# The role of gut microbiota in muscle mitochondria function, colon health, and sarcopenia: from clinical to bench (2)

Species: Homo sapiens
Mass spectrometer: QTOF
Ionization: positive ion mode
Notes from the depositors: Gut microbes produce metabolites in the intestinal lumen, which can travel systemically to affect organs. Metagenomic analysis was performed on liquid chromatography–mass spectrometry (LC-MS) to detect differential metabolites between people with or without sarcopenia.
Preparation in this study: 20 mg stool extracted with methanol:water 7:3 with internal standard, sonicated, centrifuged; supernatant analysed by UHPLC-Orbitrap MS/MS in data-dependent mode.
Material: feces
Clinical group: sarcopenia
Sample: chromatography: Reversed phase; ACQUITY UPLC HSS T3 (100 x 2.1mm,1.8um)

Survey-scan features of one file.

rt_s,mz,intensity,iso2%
167,259.2,2.2e3,-
167,174.1,2.3e3,-
168,465.2,3.8e3,-
168,597.2,2.3e3,-
168,298.1,1.4e4,-
168,136.1,2.4e3,-
169,196.1,4.1e3,-
170,121.1,1.2e4,-
170,256.2,2.5e3,-
171,159.0,2.2e3,-
172,99.0,4.1e4,-
172,221.2,4.4e3,12
173,344.2,2.6e4,-
173,349.2,1.6e4,-
173,327.2,4.3e3,-
173,307.2,3.4e3,26
173,365.2,2.1e3,-
173,385.2,2.9e3,-
176,435.2,2.1e3,-
177,214.2,6.2e3,-
177,444.2,3.0e3,-
177,157.0,2.8e3,-
179,185.1,3.4e3,-
179,159.0,2.4e3,-
181,241.2,1.4e4,-
182,494.2,2.2e3,-
182,236.6,3.2e4,-
182,153.6,2.7e4,-
182,237.1,8.9e3,-
182,324.1,7.5e3,-
182,149.1,3.4e3,-
183,472.2,8.5e5,3
183,306.1,1.8e4,2
183,167.1,1.4e4,-
183,107.1,5.9e3,-
183,943.4,5.0e3,11
183,154.1,4.3e3,-
184,393.2,1.7e4,-
184,409.2,3.9e3,-
185,388.3,9.2e3,-
185,255.6,3.5e3,-
190,99.0,3.5e4,-
191,353.3,2.5e3,-
192,136.1,4.1e3,-
194,432.3,4.7e4,2
194,437.2,1.8e4,2
194,158.1,1.5e4,-
194,453.2,2.9e3,-
195,274.1,2.5e4,1
197,99.0,3.6e4,-
197,101.9,2.4e3,-
198,99.0,3.1e4,-
199,235.2,9.0e5,-
199,86.1,4.1e4,-
199,257.2,5.4e3,-
201,188.1,6.5e3,-
201,170.1,5.9e3,-
201,210.1,2.5e3,-
202,156.1,3.6e3,-
202,255.2,2.1e3,-
203,476.3,6.5e4,2
203,481.3,2.4e4,3
203,497.2,2.9e3,-
205,321.1,3.5e3,-
207,577.2,3.2e3,-
207,472.2,1.4e4,8
209,323.1,2.7e3,-
210,99.0,2.9e4,-
211,520.3,5.8e4,2
211,525.3,1.7e4,-
211,321.2,5.4e3,-
211,541.3,2.4e3,-
211,267.1,3.2e3,-
212,321.2,9.8e3,-
212,351.2,2.2e4,2
217,482.2,2.0e3,-
217,564.4,3.2e4,2
218,401.2,9.0e4,1
218,569.3,1.3e4,-
218,585.3,2.1e3,-
218,200.6,6.7e4,-
218,201.1,1.4e4,-
218,153.6,9.8e3,-
218,95.1,2.0e3,-
219,400.2,5.1e5,1
219,305.2,2.7e3,-
219,191.6,2.3e3,-
220,99.0,2.7e4,-
220,170.1,9.7e3,-
220,156.1,4.8e3,-
220,138.1,2.6e3,-
223,188.1,5.5e3,-
223,186.1,5.5e3,-
224,608.4,1.8e4,3
224,613.3,6.0e3,-
224,174.1,2.2e3,-
227,630.3,3.2e4,3
227,395.3,1.1e4,3
227,226.1,4.7e3,-
227,194.1,2.2e3,-
